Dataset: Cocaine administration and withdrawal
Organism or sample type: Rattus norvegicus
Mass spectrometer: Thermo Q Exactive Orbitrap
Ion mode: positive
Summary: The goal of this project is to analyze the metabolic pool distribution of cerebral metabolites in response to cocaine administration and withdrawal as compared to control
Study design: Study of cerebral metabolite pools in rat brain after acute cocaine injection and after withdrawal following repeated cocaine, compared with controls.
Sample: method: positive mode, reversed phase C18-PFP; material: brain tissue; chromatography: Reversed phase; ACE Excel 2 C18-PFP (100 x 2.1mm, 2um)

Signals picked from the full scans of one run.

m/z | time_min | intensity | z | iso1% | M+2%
307.2 | 4.32 | 9.3e4 | 1 | 20 | -
532.3 | 4.32 | 7.2e4 | 1 | 56 | 26
526.3 | 4.32 | 7.0e4 | - | - | -
539.5 | 4.32 | 5.8e4 | - | - | -
324.0 | 4.32 | 4.4e4 | - | - | -
207.0 | 4.32 | 4.2e4 | - | - | -
992.7 | 4.32 | 4.0e4 | - | - | -
178.0 | 4.33 | 7.2e4 | - | - | -
190.1 | 4.33 | 3.4e4 | - | - | -
541.1 | 4.34 | 7.3e4 | 1 | 22 | -
554.1 | 4.34 | 5.9e4 | - | - | -
546.7 | 4.34 | 5.1e4 | - | - | -
547.6 | 4.34 | 4.7e4 | - | - | -
535.2 | 4.34 | 4.3e4 | - | - | -
819.5 | 4.34 | 3.8e4 | 1 | 60 | -
561.4 | 4.36 | 6.4e4 | - | - | -
568.9 | 4.36 | 6.1e4 | - | - | -
567.9 | 4.36 | 5.8e4 | - | - | -
959.2 | 4.36 | 5.1e4 | - | - | -
555.6 | 4.36 | 4.8e4 | 1 | 43 | -
958.1 | 4.36 | 3.6e4 | - | - | -
954.1 | 4.36 | 7.5e4 | - | - | -
380.3 | 4.36 | 6.7e4 | 1 | 25 | -
550.1 | 4.36 | 5.2e4 | - | - | -
117.2 | 4.36 | 3.9e4 | - | - | -
969.4 | 4.36 | 3.3e4 | 1 | 89 | -
865.4 | 4.37 | 1.0e5 | - | - | -
953.8 | 4.37 | 6.7e4 | - | - | -
571.2 | 4.37 | 3.7e4 | 1 | 32 | -
329.3 | 4.37 | 3.5e4 | - | - | -
576.1 | 4.38 | 7.7e4 | 1 | 48 | 17
583.7 | 4.38 | 4.8e4 | - | - | -
442.3 | 4.38 | 3.6e4 | - | - | -
570.4 | 4.38 | 4.0e4 | - | - | -
863.3 | 4.38 | 3.6e4 | - | - | -
585.1 | 4.39 | 3.8e4 | - | - | -
242.1 | 4.40 | 8.2e4 | - | - | -
206.2 | 4.40 | 5.6e4 | - | - | -
231.0 | 4.40 | 4.6e4 | - | - | -
591.7 | 4.40 | 3.9e4 | - | - | -
885.9 | 4.40 | 3.6e4 | 1 | 65 | -
921.5 | 4.40 | 1.3e5 | - | - | -
987.9 | 4.40 | 1.2e5 | 1 | 87 | -
982.8 | 4.40 | 1.2e5 | 1 | 56 | -
452.2 | 4.40 | 9.0e4 | 1 | 48 | -
928.0 | 4.40 | 7.1e4 | 1 | 63 | -
930.0 | 4.40 | 6.4e4 | - | - | -
994.9 | 4.40 | 5.3e4 | 1 | 54 | -
597.3 | 4.40 | 4.9e4 | - | - | -
937.4 | 4.40 | 4.3e4 | 1 | 60 | -
926.9 | 4.40 | 4.2e4 | - | - | -
922.5 | 4.41 | 1.4e5 | - | - | -
611.5 | 4.41 | 1.2e5 | - | - | -
909.3 | 4.41 | 1.2e5 | 1 | 39 | -
919.9 | 4.41 | 1.1e5 | - | - | -
927.5 | 4.41 | 8.6e4 | - | - | -
987.6 | 4.41 | 8.1e4 | - | - | -
998.2 | 4.41 | 6.5e4 | 1 | 69 | -
330.1 | 4.41 | 6.1e4 | - | - | -
916.4 | 4.41 | 6.0e4 | - | - | -
908.6 | 4.41 | 5.9e4 | - | - | -
939.9 | 4.41 | 4.7e4 | 1 | 61 | -
932.6 | 4.41 | 4.5e4 | 1 | 86 | -
991.6 | 4.41 | 4.0e4 | 1 | 71 | -
935.6 | 4.41 | 3.9e4 | - | - | -
594.1 | 4.41 | 3.7e4 | - | - | -
924.5 | 4.41 | 3.6e4 | - | - | -
926.5 | 4.41 | 3.5e4 | - | - | -
984.4 | 4.41 | 3.4e4 | - | - | -
606.4 | 4.41 | 3.3e4 | - | - | -
936.2 | 4.41 | 3.3e4 | - | - | -
914.5 | 4.42 | 9.0e4 | 1 | 72 | -
612.8 | 4.42 | 5.4e4 | 1 | 30 | -
997.1 | 4.42 | 4.3e4 | - | - | -
599.5 | 4.42 | 4.0e4 | - | - | -
991.0 | 4.42 | 3.7e4 | - | - | -
770.7 | 4.42 | 3.3e4 | - | - | -
614.5 | 4.43 | 4.8e4 | - | - | -
980.6 | 4.43 | 3.6e4 | - | - | -
461.2 | 4.43 | 3.4e4 | - | - | -
627.6 | 4.44 | 4.0e4 | - | - | -
837.0 | 4.44 | 3.6e4 | - | - | -
640.6 | 4.44 | 9.1e4 | - | - | -
472.3 | 4.44 | 4.0e4 | - | - | -
485.0 | 4.45 | 1.4e5 | - | - | -
486.3 | 4.45 | 1.3e5 | 1 | 32 | -
982.1 | 4.45 | 1.1e5 | - | - | -
970.8 | 4.45 | 4.9e4 | - | - | -
192.1 | 4.45 | 3.5e4 | - | - | -
971.3 | 4.46 | 5.1e4 | - | - | -
491.8 | 4.46 | 5.7e4 | - | - | -
644.0 | 4.46 | 4.1e4 | - | - | -
496.1 | 4.47 | 1.3e5 | 1 | 46 | -
839.9 | 4.47 | 7.5e4 | - | - | -
475.3 | 4.47 | 6.3e4 | - | - | -
507.1 | 4.48 | 1.5e5 | 1 | 31 | -
946.7 | 4.48 | 9.0e4 | 1 | 39 | -
664.0 | 4.48 | 5.4e4 | - | - | -
969.0 | 4.48 | 4.6e4 | - | - | -
850.8 | 4.48 | 4.3e4 | - | - | -
